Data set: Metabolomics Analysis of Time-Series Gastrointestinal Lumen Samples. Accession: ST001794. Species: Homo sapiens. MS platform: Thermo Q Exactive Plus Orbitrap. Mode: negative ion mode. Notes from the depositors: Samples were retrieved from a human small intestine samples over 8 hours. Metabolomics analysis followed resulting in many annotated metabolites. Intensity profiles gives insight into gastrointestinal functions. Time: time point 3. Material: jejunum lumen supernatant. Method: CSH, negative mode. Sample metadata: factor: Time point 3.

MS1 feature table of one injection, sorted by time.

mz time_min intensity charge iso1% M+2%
286.911 10.96 1.6e5 - - -
284.267 10.96 1.6e5 - - -
232.978 10.96 1.5e5 - - -
347.010 10.96 1.3e5 - - -
404.896 10.96 7.8e4 - - -
370.867 10.96 7.6e4 - - -
382.955 10.96 7.2e4 - - -
212.014 10.96 8.5e5 - - -
141.009 10.96 2.3e5 - - -
234.981 10.96 7.3e4 - - -
212.096 10.97 2.4e5 - - -
198.974 10.97 7.2e4 - - -
310.901 10.98 1.4e5 - - -
135.034 10.99 2.9e5 - - -
220.995 10.99 1.2e5 - - -
234.920 10.99 8.0e4 - - -
146.023 10.99 7.8e4 - - -
366.992 10.99 2.9e5 - - -
537.015 10.99 2.2e5 - - -
141.047 11.00 2.4e5 - - -
212.099 11.01 2.1e5 - - -
337.235 11.01 1.3e5 - - -
316.984 11.02 3.2e5 - - -
363.256 11.02 1.5e5 - - -
418.966 11.02 1.3e5 - - -
551.031 11.02 1.3e5 - - -
116.971 11.03 3.5e5 - - -
508.935 11.03 1.8e5 - - -
379.279 11.03 1.3e5 - - -
434.980 11.03 7.9e4 - - -
308.951 11.03 7.5e4 - - -
212.093 11.04 3.9e5 - - -
208.933 11.04 1.8e5 - - -
232.978 11.04 7.5e4 - - -
454.953 11.04 7.4e4 - - -
486.899 11.04 7.3e4 - - -
383.174 11.04 1.5e5 - - -
300.911 11.04 7.4e4 - - -
129.091 11.05 1.7e5 - - -
310.902 11.05 8.6e4 - - -
878.664 11.05 7.8e4 - - -
115.919 11.06 2.0e5 - - -
297.152 11.06 1.4e5 - - -
352.977 11.06 1.4e5 - - -
220.019 11.06 7.4e4 - - -
274.971 11.06 7.2e4 - - -
286.911 11.06 7.2e4 - - -
344.134 11.07 4.0e5 1 15 -
318.979 11.07 1.6e5 - - -
240.105 11.07 8.2e4 - - -
379.267 11.07 3.1e5 - - -
482.985 11.07 1.9e5 - - -
334.950 11.07 1.7e5 - - -
409.244 11.07 1.5e5 - - -
262.975 11.08 2.4e5 - - -
358.945 11.08 2.4e5 - - -
166.992 11.08 8.6e4 - - -
400.981 11.08 8.2e4 - - -
146.023 11.08 7.9e4 - - -
212.096 11.09 2.3e5 - - -
933.724 11.09 1.6e5 1 86 -
356.280 11.09 7.3e4 - - -
155.000 11.10 8.2e5 - - -
481.329 11.10 4.4e5 1 39 40
159.974 11.10 4.3e5 - - -
284.990 11.10 4.2e5 - - -
256.235 11.10 2.8e5 - - -
212.927 11.10 2.7e5 - - -
156.980 11.10 2.3e5 - - -
465.325 11.10 1.9e5 - - -
439.282 11.10 1.8e5 - - -
877.662 11.10 1.3e5 - - -
216.996 11.10 9.3e4 - - -
218.962 11.10 7.4e4 - - -
891.678 11.10 4.4e5 1 54 -
143.020 11.10 3.7e5 - - -
398.986 11.10 2.8e5 - - -
507.373 11.10 2.5e5 - - -
420.321 11.10 2.0e5 - - -
359.152 11.10 1.9e5 - - -
619.460 11.10 1.8e5 - - -
365.266 11.10 1.7e5 - - -
455.249 11.10 1.6e5 - - -
820.640 11.10 1.4e5 - - -
359.998 11.10 8.3e4 - - -
564.988 11.10 8.3e4 - - -
394.262 11.10 8.2e4 - - -
550.972 11.10 7.7e4 - - -
409.290 11.10 7.6e4 - - -
445.352 11.10 7.4e4 - - -
456.016 11.10 7.4e4 - - -
405.303 11.11 1.7e5 - - -
234.920 11.11 8.3e4 - - -
183.032 11.11 7.5e4 - - -
213.089 11.12 1.9e5 - - -
137.026 11.12 1.7e5 - - -
226.054 11.13 7.8e4 - - -
466.973 11.13 1.5e5 - - -
302.088 11.14 1.4e5 - - -
212.926 11.15 3.0e5 - - -
